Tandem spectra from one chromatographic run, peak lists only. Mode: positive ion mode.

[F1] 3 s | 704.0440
602.0186  5 / 643.9474  12
644.0067  100 / 645.0117  23

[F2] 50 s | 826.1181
146.0613  4 / 147.0678  1
159.0938  2 / 188.0709  49
189.0737  5 / 205.0955  9
206.1013  3 / 227.0754  1
540.0214  2 / 622.0268  100
623.0300  14 / 624.0429  2
644.0048  1

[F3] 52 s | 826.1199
144.0820  1 / 146.0594  4
188.0700  48 / 189.0733  6
205.0979  12 / 206.1006  3
227.0806  1 / 540.0082  3
621.8862  1 / 622.0327  100
623.0348  12 / 624.0369  2

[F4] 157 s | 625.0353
287.9471  1 / 289.9414  2
331.9540  3 / 351.9576  1
393.9703  4 / 413.9747  3
415.9700  3 / 455.9894  4
475.9931  3 / 477.9892  6
478.9901  1 / 540.0050  16
541.0050  4 / 558.0161  5
559.0183  1 / 622.0279  100
623.0303  29

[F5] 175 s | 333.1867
154.0952  4 / 164.0437  4
198.0195  6 / 216.0322  7
234.0391  14 / 331.2023  5
333.1863  100

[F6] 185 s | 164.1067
80.9421  7 / 91.0436  8
106.0629  7 / 110.0967  9
117.0580  29 / 118.0618  20
130.0655  18 / 133.9755  7
136.1138  10 / 145.0487  30
146.0593  80 / 147.0667  9
148.0362  15 / 149.0391  10
155.0528  9 / 158.0602  43
159.0682  11 / 160.0408  9
160.0755  100 / 161.0754  13

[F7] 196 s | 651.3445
129.1010  7 / 136.0746  50
137.0787  8 / 165.0550  29
172.0709  7 / 182.0807  100
183.0888  9 / 183.1482  11
193.0974  27 / 194.0957  6
195.1098  15 / 202.0828  15
214.0852  10 / 231.1127  10
239.1005  61 / 240.1052  11
241.1144  11 / 253.1626  8
259.1017  15 / 269.0739  17
280.1985  8 / 296.1249  22
308.1997  7 / 313.0569  15
353.1511  10 / 397.1854  7
405.2492  7 / 422.1600  8
437.2484  6 / 440.1778  7
463.2335  7 / 515.1287  8
520.2874  8 / 554.3002  16
622.0314  8 / 642.8258  8

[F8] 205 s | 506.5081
84.0826  11 / 85.0747  5
102.0525  10 / 104.0518  6
110.0721  12 / 120.0806  6
129.0623  6 / 129.1015  100
130.1041  10 / 172.1110  6
180.1140  5 / 185.0902  9
199.1249  7 / 201.0864  20
209.0889  10 / 213.0861  30
215.0907  5 / 215.1388  25
216.1352  10 / 226.1175  31
240.1327  14 / 243.1658  5
244.1302  29 / 244.1661  5
247.0802  5 / 258.1566  6
265.1238  5 / 268.1284  5
298.1117  6 / 337.1565  5
344.1255  10 / 355.1707  7
371.1907  5 / 391.2019  8
399.1847  5 / 457.2261  5

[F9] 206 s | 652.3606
110.0699  13 / 129.1009  15
141.1007  12 / 143.1172  58
147.1134  18 / 169.1326  30
171.1131  33 / 183.1479  23
199.1066  18 / 211.1451  14
226.1570  28 / 227.0994  16
228.1376  11 / 231.0979  15
239.1122  13 / 244.1652  100
245.1689  11 / 267.1083  19
280.1669  13 / 297.1964  14
302.1375  13 / 310.2093  21
325.1873  52 / 326.1936  15
331.1585  16 / 341.1832  18
356.1443  27 / 357.1422  13
358.2010  38 / 378.1424  12
424.1501  31 / 465.2085  32
493.2000  52 / 494.2136  18
568.3416  47 / 569.3513  24

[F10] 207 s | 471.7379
86.0916  9 / 110.0710  100
111.0710  5 / 130.0632  16
132.0808  10 / 132.1012  20
159.0916  68 / 160.0947  13
165.0769  21 / 169.0734  16
173.1272  21 / 179.0899  8
195.0864  24 / 199.0752  9
201.1268  7 / 216.0984  11
225.0960  12 / 228.0955  7
245.1819  10 / 246.1065  7
251.1306  9 / 279.1228  12
288.1330  12 / 296.1500  97
297.1485  22 / 306.1203  43
307.1322  7 / 316.1289  13
324.1434  92 / 325.1487  14
368.1177  8 / 403.1657  10
411.1740  7 / 435.1743  18
436.1770  12 / 453.1838  19

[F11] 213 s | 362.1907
91.0498  48 / 109.0957  43
131.0001  62 / 163.0235  55
178.1384  45 / 181.0378  74
189.0407  70 / 207.0608  81
244.1008  43 / 251.0760  67
277.0908  58 / 299.1435  100
343.1724  43

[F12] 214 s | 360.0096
103.0396  46 / 166.9562  32
210.0007  30 / 211.9243  27
212.1098  57 / 233.0538  27
239.1164  31 / 240.1234  47
242.1001  43 / 271.1422  41
297.1232  33 / 299.1122  41
299.1379  100 / 307.1079  30

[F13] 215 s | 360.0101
89.0479  6 / 133.0844  7
149.0108  6 / 183.0920  7
198.0871  10 / 211.1210  12
212.1271  12 / 213.1006  6
216.1291  5 / 225.0971  14
227.0835  9 / 227.1127  14
235.0822  8 / 239.0903  5
239.1171  20 / 240.1175  10
241.0958  10 / 242.1042  14
243.1044  6 / 244.1115  6
255.0750  6 / 255.1210  29
256.1133  6 / 271.1444  13
283.0993  5 / 284.1107  8
297.1221  9 / 299.1388  100
300.1433  19 / 301.1213  6
343.1203  5

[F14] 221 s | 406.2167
133.0795  56 / 207.0536  57
251.0761  100 / 272.9631  53
275.1191  53

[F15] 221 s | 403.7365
81.9622  30 / 140.0679  68
163.0224  32 / 177.1130  93
181.0380  36 / 185.0424  46
220.0663  29 / 257.9678  36
277.0995  100 / 292.9334  51
321.1175  47 / 365.1451  36

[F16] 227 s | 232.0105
107.0640  5 / 121.0365  7
123.0232  7 / 133.0224  8
133.0392  26 / 134.0470  100
135.0507  10 / 136.0075  14
145.0261  11 / 149.0335  65
150.0126  7 / 150.0412  54
164.0026  5 / 164.9825  6
165.0128  11 / 181.0099  9
182.0164  5 / 184.0411  21
199.0313  61 / 200.0375  50
225.0469  5 / 232.0080  21

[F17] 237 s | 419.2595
149.0239  6 / 377.1333  6
417.2467  8 / 419.2628  100

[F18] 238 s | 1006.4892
110.0715  30 / 120.0817  9
155.0781  37 / 263.0981  9
263.1389  100 / 264.1409  23
273.1307  6 / 310.1445  8
357.1162  6 / 367.2308  32
368.2330  8 / 383.1906  7
395.2309  29 / 396.2286  19
400.2013  25 / 409.1902  7
410.1987  7 / 418.2072  7
443.1937  7 / 464.2079  24
549.3052  11 / 563.2765  8
564.2848  10 / 587.2629  7
645.0337  6 / 655.2694  8
677.8022  8 / 731.8381  7
732.3558  7 / 793.3405  10
808.8840  16 / 809.3889  9
809.8951  7 / 810.8802  6
889.4587  6 / 1006.4915  46

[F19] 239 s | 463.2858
137.0534  3 / 138.0644  2
147.0822  2 / 190.9553  2
203.0690  26 / 204.0765  3
217.0039  1 / 225.0982  2
271.1127  2 / 288.1587  20
289.1580  2 / 461.2712  2
463.2844  100

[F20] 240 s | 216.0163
107.0352  7 / 108.0417  9
109.0629  5 / 109.0977  7
137.0148  35 / 138.0227  13
165.0102  38 / 166.0165  100
167.0010  6 / 167.0258  8
213.0457  7

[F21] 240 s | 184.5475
80.0492  2 / 82.0659  2
83.9978  1 / 92.0488  3
93.0422  3 / 94.0666  2
97.0265  1 / 106.0632  3
107.0695  5 / 108.0413  5
109.0474  2 / 110.0049  3
110.0606  5 / 111.0127  2
111.0565  1 / 122.0577  6
123.0625  3 / 124.0718  2
133.0378  3 / 134.0446  6
135.0349  2 / 136.0378  12
137.0155  54 / 138.0191  9
138.0532  55 / 139.0139  2
139.0561  6 / 145.0162  1
150.9614  1 / 152.0713  6
154.0493  24 / 155.0500  4
165.0105  43 / 166.0172  100
167.0192  13 / 168.0151  7

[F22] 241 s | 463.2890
85.0304  2 / 122.0284  2
137.0589  11 / 143.0469  4
151.0993  2 / 161.0519  2
169.1011  1 / 171.0436  2
175.0759  3 / 203.0698  58
204.0704  6 / 205.0842  1
243.9285  1 / 245.0803  2
288.1581  59 / 289.1606  13
301.1446  2 / 349.2119  1
461.2647  4 / 463.2863  100

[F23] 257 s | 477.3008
123.0442  5 / 170.0646  3
173.0511  3 / 191.1046  5
215.0684  9 / 216.0747  5
217.9199  3 / 239.0542  3
239.1135  3 / 277.1896  2
285.1803  3 / 300.1600  9
302.1747  12 / 303.1728  3
304.0532  3 / 304.0894  5
316.0905  2 / 333.0655  2
475.2890  5 / 477.3035  100

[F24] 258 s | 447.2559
141.0509  2 / 167.0215  3
276.1284  3 / 317.0293  3
329.1920  7 / 330.1985  2
337.1965  3 / 387.2365  30
388.2398  5 / 389.2438  2
407.1073  3 / 447.2557  100

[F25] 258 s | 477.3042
173.0641  7 / 182.1570  6
191.1021  11 / 197.0578  12
203.1139  7 / 215.0676  21
216.0710  6 / 285.1806  6
300.1632  9 / 339.2370  8
403.1153  17 / 409.1722  5
475.2850  9 / 477.3009  100

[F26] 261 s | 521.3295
155.1257  2 / 338.7090  2
343.1959  2 / 519.3160  10
521.3285  100

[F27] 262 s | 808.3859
110.0695  37 / 120.0827  15
133.0602  49 / 159.0710  21
184.0706  23 / 186.0845  25
195.0442  10 / 202.0825  12
212.0638  21 / 213.0497  43
225.0970  40 / 229.0928  16
230.0761  81 / 233.0964  13
247.1018  100 / 273.1166  11
278.1335  11 / 284.0826  13
301.1106  19 / 304.1020  15
312.1297  19 / 318.1439  21
322.1150  38 / 340.1245  95
341.1210  11 / 409.1458  27
410.1353  11 / 427.1625  45
428.1548  21 / 512.2465  14
522.2307  22 / 523.2311  16
540.2429  19 / 623.2900  13
641.2941  29 / 724.3236  10

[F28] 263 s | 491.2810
112.0750  17 / 137.0604  2
141.0692  3 / 161.0289  3
163.0750  5 / 164.1145  3
169.0630  32 / 179.1269  4
197.0610  21 / 198.0654  4
201.0924  14 / 221.1567  3
229.0439  3 / 229.0851  79
230.0893  16 / 231.0945  3
313.2214  3 / 314.1738  25
315.1744  8 / 316.1904  10
329.1351  3 / 431.2651  20
432.2599  7 / 491.2812  100

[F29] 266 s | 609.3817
159.0930  5 / 170.0533  4
180.1020  24 / 201.0823  3
214.1168  3 / 259.1276  3
299.1310  4 / 301.1317  4
301.1554  6 / 302.1593  4
303.1702  5 / 337.1208  6
357.1436  3 / 357.1782  12
358.1872  30 / 359.1809  6
361.1620  3 / 414.3008  3
464.2170  3 / 482.2590  5
483.2650  5 / 486.2594  3
607.3592  11 / 609.3831  100

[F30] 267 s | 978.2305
136.0731  6 / 187.0701  8
213.0840  6 / 227.1340  5
249.1250  6 / 284.1188  8
298.1838  4 / 315.1362  5
339.2083  11 / 340.2120  5
352.1318  4 / 357.2050  56
358.2034  12 / 514.1782  11
622.3406  5 / 633.2278  4
636.3663  7 / 644.0093  100
645.0106  16 / 852.3781  11
853.3694  4

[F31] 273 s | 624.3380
269.9376  1 / 289.9429  1
291.9369  1 / 309.2557  2
331.9513  2 / 351.9586  2
355.2613  2 / 393.9698  4
413.9759  3 / 415.9719  2
455.9857  3 / 457.9813  1
475.9940  4 / 477.9881  7
540.0057  16 / 541.0073  2
558.0184  6 / 622.0291  100

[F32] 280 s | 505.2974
137.0918  2 / 263.0793  4
271.0897  2 / 333.9653  2
387.2314  3 / 445.2745  23
446.2702  7 / 447.2628  2
505.2992  100

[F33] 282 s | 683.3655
126.0920  7 / 129.1001  3
176.1117  4 / 178.0845  6
180.1028  2 / 187.0966  2
192.1005  8 / 194.1160  45
195.1184  5 / 204.1011  12
205.1051  3 / 218.0839  2
220.0950  12 / 221.1085  2
222.1095  4 / 248.0898  4
266.1013  100 / 267.0693  2
267.1040  18 / 299.1404  3
301.1565  3 / 303.1712  19
304.1751  4 / 315.0914  3
319.1991  16 / 320.2035  4
327.1595  3 / 329.1806  5
343.1595  2 / 345.1751  2
347.2000  2 / 391.1798  9
392.1881  4 / 470.2650  5
595.3451  2 / 622.0360  3

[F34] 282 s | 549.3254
151.0699  4 / 180.0977  5
282.1309  4 / 489.3002  20
490.3076  4 / 549.3250  100

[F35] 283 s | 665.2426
159.1000  5 / 162.0511  12
172.0751  8 / 181.1226  6
188.0688  24 / 205.0973  29
206.0975  7 / 215.0285  5
229.1106  5 / 233.0936  43
234.0877  5 / 255.1198  6
256.1160  9 / 270.1010  8
279.1010  6 / 287.1402  8
291.0975  8 / 297.1164  6
299.1367  5 / 315.0958  42
315.1320  100 / 316.1010  16
316.1380  10 / 325.1068  6
333.1061  23 / 425.1314  22
430.2585  5 / 443.1371  31
452.1809  6 / 467.2077  6
511.1971  14 / 528.1960  11
529.2015  10 / 530.2066  5

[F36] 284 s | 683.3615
185.1724  5 / 194.1134  34
195.1201  5 / 202.0762  4
204.0999  15 / 205.1017  7
220.0909  4 / 248.0887  7
266.0998  100 / 267.1057  20
293.1828  7 / 299.1379  4
301.1184  4 / 303.1667  18
304.1725  6 / 319.1710  4
319.2012  15 / 320.2023  5
329.1841  5 / 345.1821  5
389.1760  4 / 391.1876  12
439.1533  5

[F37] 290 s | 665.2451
172.0743  19 / 173.0828  9
188.0703  62 / 205.0954  35
206.0968  14 / 215.0806  20
229.0970  26 / 233.0885  21
241.0934  11 / 243.1089  10
255.1071  10 / 256.0945  14
269.0907  12 / 291.1008  12
299.1035  12 / 315.0515  13
315.0967  87 / 315.1306  100
316.0997  27 / 316.1393  12
341.1092  18 / 425.1330  40
443.0786  12 / 443.1475  62
444.1448  23 / 467.2023  19
483.2102  10 / 488.2677  26
493.1884  21 / 506.2704  20
511.1959  61 / 512.1996  26
528.1917  25 / 529.2060  45
530.2102  19 / 587.2189  12

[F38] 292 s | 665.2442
162.0521  7 / 172.0763  15
174.0877  7 / 187.0799  12
188.0685  61 / 199.0822  8
205.0958  23 / 215.0759  7
229.0945  14 / 232.0837  8
233.0903  43 / 234.0921  9
241.0954  10 / 269.0924  12
269.1272  7 / 283.2399  8
287.1386  7 / 291.0939  16
297.0905  7 / 315.0979  100
315.1321  79 / 316.1019  11
316.1346  19 / 333.1120  18
341.1181  7 / 425.1376  12
443.1342  20 / 483.2085  7
488.2568  10 / 506.2782  7
511.1941  20 / 512.2224  7
528.1989  21 / 529.2178  10
587.2100  10 / 622.0366  7

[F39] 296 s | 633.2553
145.1009  6 / 159.1146  6
163.0013  7 / 205.0738  6
247.9733  5 / 254.2026  6
255.1089  7 / 256.2087  8
271.1354  9 / 281.2428  13
282.2440  7 / 285.1262  6
287.1407  9 / 298.1202  6
299.1377  100 / 300.1457  17
317.1232  9 / 326.1246  9
327.1335  20 / 345.1474  9
345.2039  8 / 364.3128  10
381.3178  24 / 382.3202  27
383.3200  10 / 399.3111  9
400.3234  14 / 401.3325  7
418.3424  6 / 427.1503  20
429.1693  10 / 457.2718  14
459.3023  7 / 488.2765  8
542.2145  8

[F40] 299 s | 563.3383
104.1111  4 / 108.0795  3
167.0203  3 / 190.9530  6
313.1859  5 / 314.1964  12
341.1108  4 / 342.1098  5
439.2829  3 / 464.2823  4
503.3207  14 / 504.3187  4
505.3230  4 / 563.3405  100

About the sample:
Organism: Homo sapiens
Instrument: maXis
Sample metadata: material: plasma
Dataset: S aureus infection biomarkers
Tags: GNPS, Metabolomics, plasma, human
